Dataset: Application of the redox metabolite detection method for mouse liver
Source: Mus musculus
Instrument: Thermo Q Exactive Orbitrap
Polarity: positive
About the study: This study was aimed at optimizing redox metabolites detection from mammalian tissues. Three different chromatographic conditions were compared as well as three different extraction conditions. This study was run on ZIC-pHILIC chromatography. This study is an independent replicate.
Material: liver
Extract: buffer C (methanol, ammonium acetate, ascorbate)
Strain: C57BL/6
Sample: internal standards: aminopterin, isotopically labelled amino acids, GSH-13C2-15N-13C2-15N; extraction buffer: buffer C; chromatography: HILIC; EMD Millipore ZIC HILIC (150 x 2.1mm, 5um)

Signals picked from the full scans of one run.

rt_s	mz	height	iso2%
112	84.507	4.4e5	-
112	792.588	3.3e5	-
114	730.537	1.6e6	-
114	87.061	8.3e5	-
114	794.603	5.1e5	27
114	759.499	3.2e5	-
115	758.567	1.2e8	-
115	786.598	2.2e7	14
115	732.552	7.1e6	-
115	393.285	4.2e6	4
115	84.285	4.1e6	-
115	84.283	3.3e6	-
115	734.568	3.1e6	10
115	376.258	1.6e6	-
115	421.317	1.4e6	-
115	184.073	1.3e6	-
115	84.509	1.0e6	-
115	746.567	8.2e5	-
115	87.399	6.3e5	-
115	837.613	6.0e5	-
115	814.624	5.1e5	-
115	797.586	4.6e5	-
115	84.620	4.6e5	-
115	90.066	4.4e5	-
115	87.398	4.3e5	-
115	84.619	3.1e5	-
115	90.065	3.1e5	-
115	87.511	2.9e5	-
117	449.348	2.4e6	-
117	704.577	1.3e6	-
120	84.285	2.9e6	-
121	703.573	2.7e6	-
121	89.618	1.8e6	-
121	583.323	5.7e5	-
121	361.273	5.2e5	-
121	552.402	4.2e5	-
121	813.682	4.2e5	-
121	454.388	3.9e5	-
121	601.334	3.7e5	-
121	621.302	3.6e5	-
121	84.507	3.4e5	-
123	524.371	2.3e7	5
123	74.096	1.5e7	-
123	544.339	4.2e6	-
123	568.339	2.8e6	-
123	426.357	1.0e6	-
123	502.292	1.0e6	-
123	526.292	8.7e5	-
123	428.373	5.6e5	-
123	550.387	3.4e5	-
123	538.386	3.4e5	-
123	705.582	3.2e5	-
123	482.294	2.9e5	-
124	520.339	8.9e6	-
124	522.355	8.8e6	-
124	482.324	1.9e6	-
124	480.308	1.3e6	-
124	546.355	9.7e5	-
124	510.355	8.0e5	-
124	400.342	7.8e5	-
124	464.282	6.2e5	-
124	500.303	5.3e5	-
124	228.195	5.0e5	-
126	424.342	3.0e5	-
127	454.292	2.2e6	-
127	613.350	4.0e5	-
129	496.339	5.2e7	5
129	238.076	1.0e6	-
129	238.079	1.0e6	-
129	427.360	3.5e5	-
129	252.078	3.1e5	-
129	165.028	3.1e5	-
130	220.088	4.3e6	30
130	239.097	3.8e6	-
130	240.091	3.3e6	-
130	240.083	2.0e6	-
130	494.324	1.4e6	-
130	163.031	1.0e6	-
130	518.321	8.0e5	-
130	414.131	7.6e5	-
130	235.090	7.5e5	-
130	165.010	6.2e5	-
130	116.062	5.1e5	-
130	239.998	4.4e5	-
132	238.099	9.3e8	32
132	74.096	1.2e7	-
132	240.086	2.1e6	-
132	241.093	1.0e6	-
132	114.091	9.3e5	-
132	152.026	8.9e5	-
132	151.031	4.8e5	-
132	240.196	4.3e5	-
132	237.092	3.2e5	-
132	174.128	2.9e5	-
133	125.015	1.8e7	28
133	115.054	8.6e5	-
133	166.042	7.7e5	-
133	141.010	4.1e5	-
133	787.663	2.9e5	-
135	189.046	8.7e5	-
135	237.997	7.3e5	-
135	238.122	7.3e5	-
135	165.047	5.2e5	-
135	129.070	3.1e5	-
136	179.062	6.5e6	34
136	128.062	6.1e5	-
138	207.057	2.2e7	29
138	254.094	9.6e6	-
138	225.081	4.8e5	-
138	206.073	4.5e5	-
138	516.298	4.1e5	-
138	498.288	2.9e5	-
139	224.083	1.0e8	33
139	533.325	1.4e6	-
139	222.068	9.0e5	-
139	400.115	5.7e5	-
139	480.277	4.8e5	-
139	343.295	3.3e5	-
141	74.096	1.4e7	-
141	256.091	3.3e6	-
141	300.289	5.0e5	-
142	255.097	1.3e6	-
142	253.100	6.1e5	-
145	74.096	1.4e7	-
147	430.126	1.9e6	38
147	416.110	8.7e5	-
147	400.152	7.9e5	31
147	192.159	4.6e5	-
148	288.217	1.0e6	-
148	239.148	5.3e5	-
151	209.073	5.9e5	34
153	74.096	1.5e7	-
153	240.079	4.0e6	33
153	226.099	3.8e5	-
155	237.105	2.4e6	-
155	195.123	1.6e6	-
155	222.109	1.5e6	-
155	240.115	3.6e5	-
157	221.110	2.1e8	5
157	274.201	3.1e5	-
160	221.122	1.3e6	-
160	114.091	1.0e6	-
160	221.022	3.2e5	-
161	252.078	5.1e5	-
161	221.128	3.3e5	-
169	74.096	1.2e7	-
172	151.096	1.5e6	-
172	168.123	3.7e5	-
176	74.096	1.2e7	-
176	260.185	5.2e6	1
176	238.094	3.6e5	-
185	124.052	3.0e5	-
187	430.126	1.4e6	29
187	130.159	1.3e6	-
188	516.426	1.1e6	-
188	311.164	3.3e5	-
193	123.055	1.3e8	-
193	124.052	1.0e6	-
194	544.457	8.0e5	-
196	74.096	1.1e7	-
197	246.170	3.9e6	-
197	153.066	1.1e6	-
203	250.093	1.4e7	1
203	114.091	7.7e5	-
203	136.062	4.8e5	-
203	421.335	2.9e5	-
209	144.982	5.4e5	-
211	121.040	5.4e5	-
212	139.050	4.3e5	-
214	231.072	4.0e5	-
218	448.363	4.6e5	-
218	172.115	4.1e5	-
218	413.137	3.8e5	-
230	74.096	8.6e6	-
232	232.154	3.0e7	1
236	74.096	7.5e6	-
238	128.953	3.9e5	-
238	436.342	3.4e5	-
240	74.096	7.3e6	-
247	268.104	3.7e6	-
247	276.180	4.9e5	-
252	251.077	4.7e5	-
255	180.087	2.9e5	-
258	220.118	1.6e6	-
264	517.429	3.3e5	-
268	572.488	3.3e5	-
270	74.096	6.6e6	-
270	136.062	2.8e6	-
282	74.096	6.6e6	-
282	114.066	1.4e6	-
286	166.086	9.0e6	-
288	218.139	8.6e6	1
289	141.066	1.2e6	-
291	413.137	9.3e5	4
292	166.086	1.2e7	-
292	234.077	4.8e5	-
294	120.081	7.3e6	-
294	176.113	9.1e5	-
294	129.105	4.4e5	-
297	158.118	9.1e6	-
